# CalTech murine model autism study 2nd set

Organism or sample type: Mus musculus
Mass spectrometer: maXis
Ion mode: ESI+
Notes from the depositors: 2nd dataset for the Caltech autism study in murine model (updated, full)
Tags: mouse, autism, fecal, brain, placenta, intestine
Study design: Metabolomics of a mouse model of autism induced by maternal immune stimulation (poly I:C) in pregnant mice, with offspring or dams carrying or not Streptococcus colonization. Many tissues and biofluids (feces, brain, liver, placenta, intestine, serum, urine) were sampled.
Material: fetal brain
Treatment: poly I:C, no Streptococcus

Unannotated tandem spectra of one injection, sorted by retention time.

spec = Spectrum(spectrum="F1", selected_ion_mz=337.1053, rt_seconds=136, ms2={337.1065: 100, 205.0140: 13, 245.1150: 13, 255.0648: 13, 251.1725: 13, 281.2265: 12, 316.0388: 12, 187.0679: 11, 214.0161: 11, 317.1281: 11, 174.8998: 10, 195.1219: 10, 319.2318: 10, 248.0588: 10, 263.2086: 10, 331.2242: 10, 151.0955: 9, 193.0878: 9, 292.3646: 9, 303.1232: 9, 313.2044: 9, 187.1488: 9, 218.8720: 9, 245.0646: 9, 275.0717: 9, 303.0864: 8, 258.0191: 8, 294.9788: 8})

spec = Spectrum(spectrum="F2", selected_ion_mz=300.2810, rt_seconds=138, ms2={300.2823: 100, 140.1414: 33, 182.0810: 8, 298.2121: 7, 275.2011: 7, 153.0671: 6, 110.9612: 6, 250.9850: 6, 256.0161: 6, 281.0513: 6, 136.1040: 6, 259.1752: 6, 151.1511: 6, 229.1355: 6, 263.7395: 6, 235.1812: 5, 138.0671: 5, 215.9949: 5, 221.0078: 5, 192.0460: 5, 230.0802: 5, 137.0946: 5, 229.0828: 5, 99.9820: 4, 233.0631: 4, 237.0277: 4, 264.1385: 4, 285.0640: 4})

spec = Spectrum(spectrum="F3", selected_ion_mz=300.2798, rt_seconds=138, ms2={300.2821: 100, 140.1450: 11, 141.1481: 6, 97.0333: 5, 209.1519: 5, 275.2072: 5, 134.9967: 4, 277.0240: 4, 136.0119: 3, 219.0179: 3, 279.1066: 3, 85.0264: 3, 263.9788: 3, 151.1158: 3, 208.0868: 3, 221.1465: 3, 255.1210: 3, 263.7403: 3, 85.0643: 3, 213.0118: 3, 279.0333: 3, 150.1371: 2, 198.1544: 2, 202.1105: 2, 268.0729: 2, 137.0465: 2, 156.1305: 2, 264.2238: 2})

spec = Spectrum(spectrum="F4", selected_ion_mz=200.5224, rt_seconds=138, ms2={163.1479: 100, 140.1453: 33, 141.1496: 33, 153.0985: 33, 131.0045: 32, 178.1113: 30, 85.0286: 28, 171.1426: 28, 177.0851: 26, 177.9635: 26, 182.9912: 26, 123.1201: 20, 128.0228: 20, 165.0166: 19, 171.1327: 18, 141.0931: 15})

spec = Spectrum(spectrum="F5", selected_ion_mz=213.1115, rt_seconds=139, ms2={213.1092: 100, 200.8591: 21, 143.9973: 18, 125.9877: 16, 84.9616: 9, 126.0221: 9, 120.0455: 8, 149.9420: 7, 162.0100: 6, 186.0924: 6})

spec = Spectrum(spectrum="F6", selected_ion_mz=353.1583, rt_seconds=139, ms2={353.1597: 100, 351.1816: 17, 260.1295: 12, 202.9668: 11, 265.9272: 11, 209.0490: 11, 318.0374: 10, 206.9144: 9, 136.0358: 9, 161.1259: 9, 132.0880: 8, 301.0230: 8, 106.0847: 8, 350.8444: 8, 215.0727: 7, 333.1461: 7, 238.9492: 7, 221.0057: 7, 230.0829: 7, 333.0233: 7, 130.0923: 7, 136.0750: 7, 331.0814: 7, 334.2491: 6, 132.0150: 6, 168.0778: 6, 310.0455: 6, 211.0943: 6})

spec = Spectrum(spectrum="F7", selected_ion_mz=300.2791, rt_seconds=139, ms2={300.2796: 100, 140.1472: 8, 235.1654: 8, 263.7376: 8, 181.0233: 5, 244.2247: 5, 247.0893: 5, 257.2481: 5, 261.0229: 4, 292.1087: 4, 175.0418: 4, 165.0733: 4, 211.9971: 4, 167.0644: 4, 235.0444: 4, 268.1456: 4, 279.0402: 4, 223.9690: 4, 244.0242: 4, 269.0968: 4, 136.0828: 4, 175.0207: 3, 263.1678: 3, 141.1471: 3, 207.1015: 3, 281.1801: 3, 283.1497: 3, 133.0684: 3})

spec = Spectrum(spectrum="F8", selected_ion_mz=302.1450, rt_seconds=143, ms2={246.1163: 100, 302.1437: 80, 212.1086: 37, 204.0691: 28, 177.0724: 26, 203.1308: 22, 136.1164: 20, 287.1377: 18, 262.0972: 18, 132.0264: 17, 168.1371: 17, 258.1117: 17, 283.1806: 17, 219.1776: 17, 227.9817: 17, 286.0627: 17, 105.0336: 16, 218.0871: 16, 270.1507: 16, 300.2759: 16, 222.0614: 15, 261.9938: 15, 114.0399: 15, 247.0156: 15, 259.2264: 14, 282.0200: 14, 132.1037: 13, 175.1264: 12})

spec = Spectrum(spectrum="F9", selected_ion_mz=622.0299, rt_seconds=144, ms2={622.0311: 100, 540.0012: 10, 413.9801: 8, 477.9955: 8, 393.9711: 7, 86.0998: 7, 289.9442: 7, 558.0279: 7, 257.1334: 6, 331.9596: 6, 290.9299: 5, 353.2219: 5, 308.0917: 5, 309.1053: 5, 311.0789: 4, 574.2651: 4, 618.9327: 4, 166.1759: 4, 176.0410: 4, 291.9420: 4, 360.9582: 4, 476.0005: 4, 606.3343: 4, 329.9591: 4, 84.0428: 4, 268.9257: 4, 126.0008: 4, 540.2567: 4})

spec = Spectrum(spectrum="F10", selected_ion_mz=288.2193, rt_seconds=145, ms2={288.2172: 100, 85.0275: 30, 229.1409: 11, 167.1493: 10, 183.0342: 10, 175.1553: 9, 212.0661: 9, 83.0865: 9, 263.9895: 9, 110.9743: 8, 150.1624: 8, 159.9638: 8, 247.9587: 8, 269.2065: 8, 272.1619: 8, 105.0449: 7, 154.9426: 7, 223.1046: 7, 241.1155: 7, 209.0207: 7, 234.8621: 6, 272.1298: 6, 263.1216: 6, 127.1117: 6, 270.1807: 6, 221.0771: 5, 266.0841: 5, 164.0640: 5})

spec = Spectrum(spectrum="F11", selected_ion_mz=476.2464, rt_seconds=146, ms2={476.2397: 100, 162.0218: 64, 347.2069: 29, 380.9677: 17, 401.2463: 17, 474.2116: 15, 299.1197: 14, 81.0702: 13, 95.0813: 13, 266.0617: 13, 130.0524: 13, 244.1689: 13, 245.0705: 13, 313.1451: 13, 330.1851: 12, 165.0915: 12, 355.1217: 11, 329.1508: 11, 410.0669: 10, 421.0881: 10, 125.0211: 10, 161.9130: 10, 205.0689: 10, 227.1436: 10, 310.0866: 10, 401.2079: 10, 439.1772: 10, 460.1553: 10})

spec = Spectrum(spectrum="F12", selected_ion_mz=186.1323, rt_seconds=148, ms2={163.1163: 100, 186.1317: 19, 143.0872: 16, 181.1254: 16, 127.0936: 11, 164.1287: 9, 147.0907: 8, 162.9571: 8, 162.9091: 7, 145.1077: 7, 157.0839: 7, 129.9724: 6, 110.9112: 6, 145.9325: 6, 97.0436: 5, 180.1096: 5, 127.9788: 5, 161.9682: 5, 167.0246: 5, 81.0681: 4})

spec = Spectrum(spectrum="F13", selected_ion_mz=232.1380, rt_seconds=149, ms2={232.1400: 100, 86.9901: 16, 128.1440: 16, 175.0410: 9, 215.1319: 8, 230.0867: 8, 118.9436: 7, 198.0609: 6, 88.0409: 6, 216.1133: 6, 120.0067: 6, 215.1141: 6, 170.0915: 5, 211.0435: 5, 212.0467: 5, 105.0000: 5, 143.9948: 5, 210.9232: 4})

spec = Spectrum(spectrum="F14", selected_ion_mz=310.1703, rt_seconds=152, ms2={138.0229: 100, 310.1700: 100, 198.0449: 61, 200.0489: 6, 140.0212: 5})

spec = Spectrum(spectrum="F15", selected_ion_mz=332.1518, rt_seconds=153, ms2={332.1518: 100, 160.0043: 29, 220.0237: 14, 149.0602: 12, 220.0822: 7, 81.0692: 7, 276.8708: 6, 330.2321: 6, 255.0763: 6, 303.0206: 5, 310.0693: 5, 97.0290: 5, 330.1786: 5, 241.1279: 4, 280.9679: 4, 274.1254: 4, 132.0672: 4, 285.1084: 4, 294.0861: 4, 229.0029: 4, 131.0848: 4, 283.0942: 4, 298.9813: 4, 315.1924: 4, 207.0587: 3, 276.7406: 3, 221.2720: 3, 223.1184: 3})

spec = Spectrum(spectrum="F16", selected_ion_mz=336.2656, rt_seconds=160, ms2={336.2656: 100, 263.2495: 63, 249.0753: 14, 145.0997: 12, 190.0612: 12, 184.1694: 11, 265.2228: 11, 275.0838: 10, 265.0837: 8, 292.2807: 8, 221.1736: 8, 290.2678: 8, 293.2056: 8, 316.2114: 8, 334.3247: 8, 95.0099: 7, 170.0855: 7, 291.2610: 7, 301.2239: 7, 110.9765: 7, 228.9929: 7, 290.2134: 7, 321.1278: 6, 324.8469: 6, 265.2634: 6, 273.2381: 6, 283.1973: 6, 333.2112: 6})

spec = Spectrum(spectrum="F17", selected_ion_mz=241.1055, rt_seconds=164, ms2={241.1056: 100, 185.0885: 18, 175.9503: 16, 204.0067: 15, 117.0618: 15, 204.9977: 14, 127.9782: 13, 223.1709: 13, 144.0806: 11, 149.0221: 11, 101.0608: 10, 231.0712: 10, 166.9851: 10, 140.0410: 9, 140.1452: 9, 131.9770: 9, 225.1364: 9, 212.1496: 8})

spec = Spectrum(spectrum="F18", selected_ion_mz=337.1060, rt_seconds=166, ms2={337.1076: 100, 335.2086: 11, 335.1842: 9, 255.0130: 5, 282.1086: 5, 238.2146: 5, 300.9987: 4, 205.1314: 4, 233.1519: 4, 91.0539: 4, 189.0446: 4, 201.1322: 4, 232.9772: 4, 95.0907: 4, 109.0632: 4, 221.1545: 4, 316.9726: 4, 181.0754: 4, 231.0572: 3, 156.1248: 3, 235.8630: 3, 271.1130: 3, 320.1940: 3, 163.9973: 3, 252.9471: 3, 335.1430: 3, 154.0823: 3, 279.0967: 3})

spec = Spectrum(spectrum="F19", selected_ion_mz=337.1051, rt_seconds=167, ms2={337.1040: 100, 335.2156: 15, 155.0879: 12, 234.1013: 11, 200.9745: 10, 261.8918: 9, 84.0794: 9, 246.9948: 8, 295.1508: 8, 180.9957: 8, 249.9902: 8, 277.2227: 8, 299.1945: 7, 314.2151: 7, 159.1227: 6, 169.1299: 6, 133.9702: 6, 174.1416: 6, 226.2548: 6, 110.9735: 6, 218.9007: 6, 255.0356: 6, 283.1254: 6, 95.0841: 6, 261.1625: 6, 215.0838: 5, 235.0725: 5, 299.1801: 5})

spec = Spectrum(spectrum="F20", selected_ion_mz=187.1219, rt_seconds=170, ms2={187.1225: 100, 174.0530: 16, 158.0979: 15, 128.9836: 12, 109.0644: 12, 163.1190: 10, 146.0635: 9, 159.0963: 9, 163.0729: 9, 148.9768: 8, 173.1186: 8, 149.0183: 8, 109.1005: 7, 162.9094: 7, 131.9787: 7, 163.1019: 7, 181.9543: 6, 182.0229: 5})

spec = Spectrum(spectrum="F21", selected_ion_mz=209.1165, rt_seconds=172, ms2={209.1167: 100, 164.0695: 25, 143.9585: 20, 105.0699: 14, 174.1261: 14, 144.9815: 12, 149.0151: 11, 195.0505: 11, 140.1455: 10, 173.0654: 10, 206.0312: 10, 139.1264: 9, 181.0703: 7})

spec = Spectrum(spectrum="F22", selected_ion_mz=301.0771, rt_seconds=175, ms2={301.0770: 100, 200.1463: 29, 299.3551: 14, 256.0861: 12, 257.0350: 12, 239.0926: 12, 239.0487: 11, 285.1228: 11, 186.0574: 11, 137.0956: 10, 136.0649: 10, 245.1138: 9, 276.9941: 9, 286.0768: 9, 153.0956: 9, 95.0178: 8, 297.0011: 8, 147.0474: 8, 197.0709: 8, 299.1043: 8, 154.1588: 7, 191.0224: 7, 238.1327: 7, 286.1403: 7, 202.0892: 6, 213.1274: 6, 299.1475: 6, 258.2737: 5})

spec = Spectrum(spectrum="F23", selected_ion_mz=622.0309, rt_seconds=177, ms2={622.0273: 100, 540.0109: 10, 290.9341: 5, 475.9907: 4, 295.2394: 4, 393.9781: 4, 290.0372: 3, 331.9576: 3, 155.9836: 3, 455.9908: 3, 123.0802: 3, 444.0431: 3, 478.0687: 3, 265.9515: 3, 550.4048: 3, 435.7235: 3, 261.1453: 2, 288.9414: 2, 251.9227: 2, 301.0131: 2, 310.1922: 2, 371.9820: 2, 513.0745: 2, 190.1676: 2, 280.2457: 2, 394.0898: 2, 485.1901: 2, 601.0062: 2})

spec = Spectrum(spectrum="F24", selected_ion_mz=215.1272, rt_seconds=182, ms2={105.0563: 100, 213.1142: 24, 149.9420: 21, 104.0496: 18, 203.1889: 15, 150.0739: 13, 159.0856: 12, 211.0142: 12, 194.0060: 10, 132.9245: 9, 179.0100: 9, 192.9662: 9, 193.1020: 9, 131.9297: 8, 169.9555: 8, 193.0005: 8, 197.1503: 8, 133.9269: 7, 194.1125: 5})

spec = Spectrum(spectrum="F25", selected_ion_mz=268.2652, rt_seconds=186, ms2={268.2654: 100, 100.0756: 12, 209.1132: 12, 179.1436: 10, 95.0889: 10, 223.0437: 10, 109.1012: 9, 199.0412: 9, 119.0877: 9, 135.0809: 8, 165.1623: 8, 192.9739: 7, 190.9622: 7, 243.0156: 6, 86.0585: 6, 239.0259: 5, 251.0933: 4})

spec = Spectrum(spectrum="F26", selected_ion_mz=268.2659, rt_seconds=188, ms2={268.2666: 100, 91.0592: 11, 221.0935: 8, 226.1241: 8, 251.2043: 8, 209.1236: 7, 250.2195: 7, 240.2590: 6, 121.0691: 6, 224.0272: 6, 224.2485: 6, 253.1765: 6, 259.1310: 6, 131.0860: 5, 249.2483: 5, 199.0692: 5, 256.1774: 4, 241.9761: 3})

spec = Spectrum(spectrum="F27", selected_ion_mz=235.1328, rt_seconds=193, ms2={235.1302: 100, 219.1198: 18, 159.9999: 11, 212.1182: 11, 233.1258: 9, 217.9901: 8, 219.0508: 8, 163.1110: 6, 219.1801: 5, 217.0363: 4, 219.0056: 4})

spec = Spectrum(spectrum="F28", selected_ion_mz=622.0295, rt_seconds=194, ms2={622.0309: 100, 218.1490: 7, 287.9537: 6, 393.9746: 5, 540.0175: 5, 243.9389: 4, 241.9443: 4, 351.9625: 3, 229.9261: 3, 433.9149: 3, 298.0257: 3, 361.0957: 3, 212.9221: 3, 225.9740: 3, 309.8165: 3, 246.9261: 2, 225.0244: 2, 247.9398: 2, 478.9812: 2, 533.0585: 2, 327.9955: 2, 281.0793: 2, 309.9359: 2, 569.5114: 2, 189.9653: 2, 229.8938: 2, 259.2146: 2, 332.9694: 2})

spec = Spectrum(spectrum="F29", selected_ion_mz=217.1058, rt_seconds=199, ms2={120.0462: 100, 165.0199: 14, 131.0032: 12, 152.9825: 12, 205.1317: 12, 139.0760: 12, 200.1484: 11, 193.0195: 10, 121.0475: 10, 171.1068: 9, 174.9990: 9, 116.0565: 8, 162.0936: 8, 158.0919: 7, 150.9869: 7, 170.0995: 7, 122.0000: 7, 172.0767: 7, 215.0883: 6, 76.9294: 6, 191.0282: 4})

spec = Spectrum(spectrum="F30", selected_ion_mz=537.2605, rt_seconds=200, ms2={119.0867: 100, 123.0559: 98, 415.2112: 75, 135.0816: 30, 281.1407: 20, 416.2155: 17, 120.0900: 12, 537.2587: 9, 124.0581: 6})

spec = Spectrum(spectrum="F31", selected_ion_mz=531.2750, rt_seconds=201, ms2={119.0863: 100, 531.2743: 23, 263.1293: 11, 133.0649: 11, 120.0894: 9, 397.2030: 6})

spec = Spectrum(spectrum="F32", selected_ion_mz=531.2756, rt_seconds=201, ms2={119.0861: 100, 531.2741: 24, 263.1308: 15, 133.0655: 12, 120.0901: 10, 397.2015: 9, 118.0867: 6, 135.0807: 4})

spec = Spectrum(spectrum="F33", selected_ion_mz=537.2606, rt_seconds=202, ms2={123.0557: 100, 119.0857: 95, 415.2117: 88, 135.0817: 39, 281.1400: 16, 416.2154: 15, 120.0911: 8, 417.2163: 6, 124.0590: 6, 118.0872: 5})

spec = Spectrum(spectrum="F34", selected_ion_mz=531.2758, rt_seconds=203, ms2={119.0866: 100, 531.2736: 36, 120.0933: 18, 263.1283: 17, 133.0637: 16, 118.0872: 12, 397.2040: 11, 437.1955: 10, 111.0455: 6})

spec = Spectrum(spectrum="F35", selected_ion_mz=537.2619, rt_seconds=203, ms2={123.0563: 100, 119.0865: 93, 415.2132: 78, 135.0812: 19, 281.1395: 17, 416.2183: 16, 126.0576: 5, 147.0643: 5, 437.2011: 4, 499.1727: 4})

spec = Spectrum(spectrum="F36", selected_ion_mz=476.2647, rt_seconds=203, ms2={119.0868: 100, 415.2129: 68, 135.0809: 47, 476.2685: 26, 416.2148: 19, 281.1450: 13, 434.1730: 10, 107.0895: 7, 129.0537: 6, 282.1464: 6, 233.0793: 6, 324.7156: 6, 180.0847: 6, 281.1082: 6, 295.1281: 6, 408.2996: 6, 120.0930: 5, 136.0834: 5, 229.0200: 5, 208.0970: 5, 215.0644: 5, 256.9138: 5, 300.0901: 4, 397.2053: 4, 414.8592: 4, 301.1215: 4, 312.2157: 4, 398.3144: 4})

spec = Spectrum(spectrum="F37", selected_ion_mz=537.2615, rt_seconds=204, ms2={123.0557: 100, 415.2133: 79, 119.0870: 60, 135.0831: 27, 281.1383: 16, 416.2155: 11, 147.0673: 10, 417.2235: 10, 282.1454: 8, 120.0845: 7, 184.0792: 7, 258.2232: 6, 105.0684: 6, 457.2979: 5, 434.1495: 5, 324.9897: 5, 85.0324: 5, 157.1067: 5, 443.1770: 5, 124.0548: 4, 216.9849: 4, 248.0224: 4, 415.1366: 4, 87.1022: 4, 102.0556: 4, 371.2081: 4, 516.7848: 4, 82.0584: 4})

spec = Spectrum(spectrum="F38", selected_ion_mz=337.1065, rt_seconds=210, ms2={337.1057: 100, 335.2178: 49, 289.1422: 13, 123.1155: 11, 133.0685: 10, 147.0467: 10, 131.0860: 9, 289.2952: 9, 210.1852: 8, 275.1064: 8, 335.2858: 8, 231.1253: 8, 84.0796: 7, 126.0229: 7, 174.0708: 7, 207.9739: 7, 221.1051: 7, 292.8978: 7, 255.0208: 7, 244.1146: 7, 321.0178: 7, 174.9046: 6, 240.0981: 6, 248.9611: 6, 299.6845: 6, 311.1789: 6, 153.0940: 5})

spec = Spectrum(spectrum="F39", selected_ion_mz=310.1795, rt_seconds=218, ms2={310.1780: 100, 184.0763: 20, 216.9778: 20, 267.8581: 12, 279.2240: 11, 228.9791: 11, 276.1208: 10, 276.1452: 10, 296.1711: 10, 241.7506: 9, 222.1237: 9, 298.1800: 9, 130.0504: 8, 277.1252: 8, 158.0168: 8, 263.0508: 8, 180.9611: 8, 203.1270: 8, 241.0893: 8, 305.0069: 8, 133.0574: 7, 165.0076: 7, 116.1100: 7, 191.2065: 7, 280.7453: 7, 95.0474: 7, 101.0632: 7, 254.9994: 7})

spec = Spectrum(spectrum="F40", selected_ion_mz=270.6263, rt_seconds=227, ms2={190.9650: 100, 136.9340: 70, 172.9536: 52, 154.9408: 44, 210.9693: 31, 228.9829: 29, 139.9935: 27, 162.1340: 27, 140.9251: 26, 176.1483: 26, 181.1210: 24, 246.9950: 24, 242.1577: 23, 147.1032: 22, 150.8086: 21, 140.0714: 21, 176.9425: 21, 194.2068: 20, 195.9504: 20, 197.0391: 19, 177.0108: 18, 158.9361: 17, 221.0513: 17, 201.0371: 17, 210.9312: 17, 219.0735: 17, 229.0417: 17, 262.1133: 17})

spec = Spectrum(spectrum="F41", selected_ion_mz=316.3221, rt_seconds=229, ms2={316.3224: 100, 296.2970: 71, 314.3081: 42, 297.2997: 26, 149.0625: 6, 187.1122: 6, 298.3041: 4})

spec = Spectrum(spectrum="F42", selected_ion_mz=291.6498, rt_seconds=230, ms2={184.0741: 100, 104.1089: 87, 210.9667: 36, 228.9771: 33, 91.0521: 29, 279.8956: 29, 258.9630: 29, 136.9301: 23, 167.0488: 23, 93.0709: 22, 159.0471: 21, 180.9838: 21, 282.1128: 20, 149.0151: 19, 162.0661: 19, 269.9600: 18, 118.9224: 18, 154.9387: 17, 232.9550: 17, 275.1983: 16, 210.0955: 16, 215.0668: 16, 216.9831: 16, 275.1809: 16, 119.0608: 15, 119.0844: 15, 172.9333: 15})

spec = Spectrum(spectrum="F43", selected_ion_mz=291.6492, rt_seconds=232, ms2={184.0745: 100, 181.0343: 55, 198.9679: 45, 281.9760: 44, 283.1459: 39, 157.0993: 38, 133.1052: 36, 289.1317: 36, 290.1427: 36, 272.1447: 35, 162.9544: 34, 209.9775: 32, 259.9724: 30, 136.9314: 29, 163.1154: 29, 258.1217: 29, 169.9716: 27, 216.9798: 27, 244.0220: 27, 266.9872: 26, 262.0627: 25, 219.0991: 24, 149.0015: 22, 190.9602: 22, 217.9822: 22, 154.9108: 20, 232.0556: 15})

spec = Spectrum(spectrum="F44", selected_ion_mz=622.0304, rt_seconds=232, ms2={622.0298: 100, 361.2751: 14, 362.2754: 10, 471.1577: 7, 477.9806: 6, 104.1058: 5, 394.9715: 5, 247.9337: 5, 432.2527: 5, 121.1055: 5, 361.1932: 4, 519.9950: 4, 485.6996: 4, 540.0054: 4, 97.0681: 4, 265.9542: 4, 287.9534: 4, 329.9629: 4, 145.0587: 4, 385.9656: 4, 475.9971: 4, 526.0731: 4, 187.1599: 4, 351.2512: 3, 374.1066: 3, 496.2485: 3, 136.0604: 3, 198.1264: 3})

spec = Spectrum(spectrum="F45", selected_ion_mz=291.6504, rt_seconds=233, ms2={133.0900: 100, 266.9800: 79, 151.0896: 77, 283.1364: 77, 240.1065: 70, 266.9444: 70, 117.0716: 63, 206.0723: 63, 247.8974: 63, 125.0011: 60, 172.9564: 58, 219.0356: 51, 268.1956: 51, 225.0474: 49, 88.0401: 47, 118.9222: 47, 176.9964: 47, 245.0961: 47, 270.0395: 47, 288.0145: 47, 104.1072: 44, 153.0219: 42, 196.0049: 42, 235.1277: 42, 192.9590: 28})

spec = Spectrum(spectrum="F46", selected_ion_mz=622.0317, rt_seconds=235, ms2={622.0279: 100, 361.2723: 11, 515.3166: 7, 269.2328: 6, 245.9858: 5, 248.9217: 5, 283.0137: 5, 477.9953: 4, 245.9373: 4, 331.9556: 4, 603.2884: 4, 335.0681: 4, 128.0454: 4, 311.9532: 3, 602.0217: 3, 411.9758: 3, 540.0110: 3, 290.9305: 3, 269.9390: 3, 547.2005: 3, 552.9352: 3, 575.0678: 3, 188.1484: 3, 491.9327: 3, 208.9864: 3, 270.2260: 3, 490.7404: 3, 191.9596: 3})

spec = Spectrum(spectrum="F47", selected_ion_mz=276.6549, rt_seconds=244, ms2={112.9922: 100, 184.0747: 87, 123.1178: 73, 274.0197: 63, 109.1028: 46, 268.1509: 46, 228.9727: 34, 137.1290: 33, 154.9528: 33, 216.9805: 32, 136.9297: 30, 173.1019: 30, 248.2144: 30, 256.0088: 29, 242.0301: 27, 260.1335: 27, 170.9156: 24, 181.9655: 24, 275.1445: 23, 175.1456: 22, 186.0810: 22, 198.9019: 22, 243.0642: 21, 245.1123: 21, 239.1384: 20, 240.0278: 20, 224.1316: 18, 252.9601: 18})

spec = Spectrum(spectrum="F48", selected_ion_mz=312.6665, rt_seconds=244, ms2={184.0744: 100, 277.1575: 99, 104.1070: 34, 288.1652: 32, 180.9575: 32, 198.9662: 28, 296.2993: 24, 154.9432: 22, 136.9334: 22, 267.1273: 19, 255.2310: 18, 286.1562: 18, 296.3361: 18, 224.1063: 18, 99.0433: 17, 268.1463: 16, 179.1913: 16, 118.9211: 15, 170.0755: 15, 196.0750: 15, 296.0704: 15, 308.6877: 15, 158.0396: 14, 274.0419: 14, 295.1945: 14, 303.1842: 14, 100.9924: 14, 211.0443: 14})

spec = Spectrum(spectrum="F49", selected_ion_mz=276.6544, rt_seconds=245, ms2={184.0735: 100, 216.9834: 54, 109.1056: 39, 121.1071: 29, 216.1453: 29, 190.9706: 27, 161.1352: 25, 255.9980: 25, 240.0923: 24, 112.9904: 23, 270.9715: 23, 252.9572: 20, 83.0881: 20, 271.1318: 20, 125.1299: 19, 213.9602: 17, 269.9945: 17, 234.9529: 16, 185.1289: 15, 162.9435: 14, 211.9362: 14, 218.9814: 14, 149.0119: 13, 228.9716: 12, 180.1355: 11})

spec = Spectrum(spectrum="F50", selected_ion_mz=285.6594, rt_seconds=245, ms2={277.1625: 100, 184.0707: 59, 104.1076: 53, 95.0846: 47, 255.0000: 37, 268.1106: 34, 124.9998: 33, 228.7636: 32, 92.9023: 31, 149.0368: 30, 267.9144: 27, 150.0442: 27, 198.9574: 27, 246.9879: 27, 199.1658: 26, 210.9491: 24, 268.1641: 24, 118.9172: 23, 241.1296: 22, 167.0461: 21, 224.0818: 21, 256.0059: 21, 276.7530: 21, 125.0212: 20, 267.8752: 20, 171.1007: 20, 276.1511: 20, 276.8326: 20})

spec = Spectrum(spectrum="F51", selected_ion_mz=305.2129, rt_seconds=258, ms2={305.2085: 100, 263.2059: 70, 184.0725: 47, 104.1045: 40, 290.1263: 40, 264.2015: 39, 204.0992: 37, 163.1543: 30, 287.1891: 29, 136.9352: 28, 216.9837: 28, 158.0379: 26, 177.0295: 26, 235.0620: 25, 187.0349: 24, 106.0685: 24, 113.0609: 24, 241.1512: 24, 135.1170: 23, 174.9806: 23, 177.0920: 22, 280.1715: 21, 281.1599: 21, 142.0534: 20, 217.1554: 20, 235.1655: 20, 141.0298: 19, 237.1455: 19})
